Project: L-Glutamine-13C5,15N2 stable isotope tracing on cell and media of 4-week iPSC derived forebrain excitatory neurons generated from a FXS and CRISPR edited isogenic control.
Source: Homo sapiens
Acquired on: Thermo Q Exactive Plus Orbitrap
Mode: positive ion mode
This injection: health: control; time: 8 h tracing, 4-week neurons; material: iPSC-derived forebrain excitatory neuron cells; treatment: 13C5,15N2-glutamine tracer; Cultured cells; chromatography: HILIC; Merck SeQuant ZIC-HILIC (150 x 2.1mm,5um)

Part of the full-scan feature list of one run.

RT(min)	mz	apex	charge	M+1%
7.24	161.165	6.3e4	-	-
7.24	453.343	5.5e4	-	-
7.24	228.123	5.0e4	-	-
7.26	267.174	4.5e5	-	-
7.26	353.192	2.2e5	-	-
7.26	174.128	2.1e5	-	-
7.26	509.195	1.9e5	-	-
7.26	157.134	1.8e5	-	-
7.26	207.080	1.8e5	-	-
7.26	293.057	1.5e5	-	-
7.26	259.092	1.1e5	-	-
7.26	561.176	1.1e5	-	-
7.26	167.053	9.0e4	-	-
7.26	161.096	8.0e4	-	-
7.26	190.050	7.6e4	-	-
7.26	257.153	6.0e4	-	-
7.26	160.116	4.5e4	-	-
7.29	366.062	4.5e5	-	-
7.29	466.189	4.2e5	-	-
7.29	212.105	1.2e5	-	-
7.29	315.039	1.0e5	-	-
7.29	318.097	6.4e4	-	-
7.29	128.144	5.8e4	-	-
7.29	184.108	5.4e4	-	-
7.31	372.070	2.3e5	-	-
7.31	256.099	1.8e5	-	-
7.31	214.108	1.8e5	-	-
7.31	400.244	8.0e4	-	-
7.31	365.207	7.8e4	-	-
7.31	112.040	7.7e4	-	-
7.34	432.080	4.8e5	1	12
7.34	354.102	1.8e5	-	-
7.34	210.076	1.8e5	-	-
7.34	198.011	1.8e5	-	-
7.34	156.984	1.4e5	-	-
7.34	431.084	1.2e5	-	-
7.34	184.097	1.1e5	-	-
7.34	357.023	1.0e5	-	-
7.34	82.026	1.0e5	-	-
7.34	193.109	8.5e4	-	-
7.34	134.118	7.5e4	-	-
7.36	244.064	5.7e5	-	-
7.36	178.123	3.3e5	-	-
7.36	80.948	3.0e5	-	-
7.36	284.164	2.7e5	-	-
7.36	713.067	2.4e5	-	-
7.36	294.118	2.4e5	-	-
7.36	711.070	2.0e5	-	-
7.36	715.064	1.8e5	-	-
7.36	338.050	1.7e5	-	-
7.36	274.074	1.6e5	-	-
7.36	325.052	1.3e5	-	-
7.36	444.056	1.2e5	-	-
7.36	717.060	1.1e5	-	-
7.36	180.066	1.1e5	-	-
7.36	501.054	1.1e5	-	-
7.36	446.054	1.1e5	-	-
7.36	448.051	1.0e5	-	-
7.36	709.072	9.6e4	-	-
7.36	190.071	9.5e4	-	-
7.36	95.086	8.2e4	-	-
7.36	122.060	7.2e4	-	-
7.36	134.060	6.4e4	-	-
7.36	170.092	6.3e4	-	-
7.38	158.154	6.7e5	1	13
7.38	218.102	3.3e5	-	-
7.38	202.068	2.1e5	-	-
7.38	200.092	1.5e5	-	-
7.38	182.033	1.5e5	-	-
7.38	340.047	1.4e5	-	-
7.38	328.122	1.3e5	-	-
7.38	82.945	1.1e5	-	-
7.38	336.053	1.1e5	-	-
7.38	138.055	8.6e4	-	-
7.38	194.010	8.3e4	-	-
7.41	186.076	7.4e5	-	-
7.41	96.081	5.6e5	-	-
7.41	192.087	2.0e5	-	-
7.41	310.130	1.5e5	-	-
7.41	499.057	1.3e5	-	-
7.41	213.094	1.2e5	-	-
7.41	241.155	1.2e5	-	-
7.41	388.108	1.1e5	-	-
7.41	383.217	1.1e5	-	-
7.41	174.998	1.1e5	-	-
7.41	129.055	9.6e4	-	-
7.41	141.007	7.0e4	-	-
7.41	184.030	5.6e4	-	-
7.41	165.077	5.6e4	-	-
7.41	130.162	5.5e4	-	-
7.43	236.104	1.6e5	-	-
7.43	164.092	1.4e5	-	-
7.43	178.074	1.3e5	-	-
7.43	140.071	1.0e5	-	-
7.43	156.138	9.2e4	-	-
7.43	220.133	9.2e4	-	-
7.43	101.060	7.7e4	-	-
7.43	94.046	7.5e4	-	-
7.43	153.077	7.2e4	-	-
7.43	248.113	7.0e4	-	-
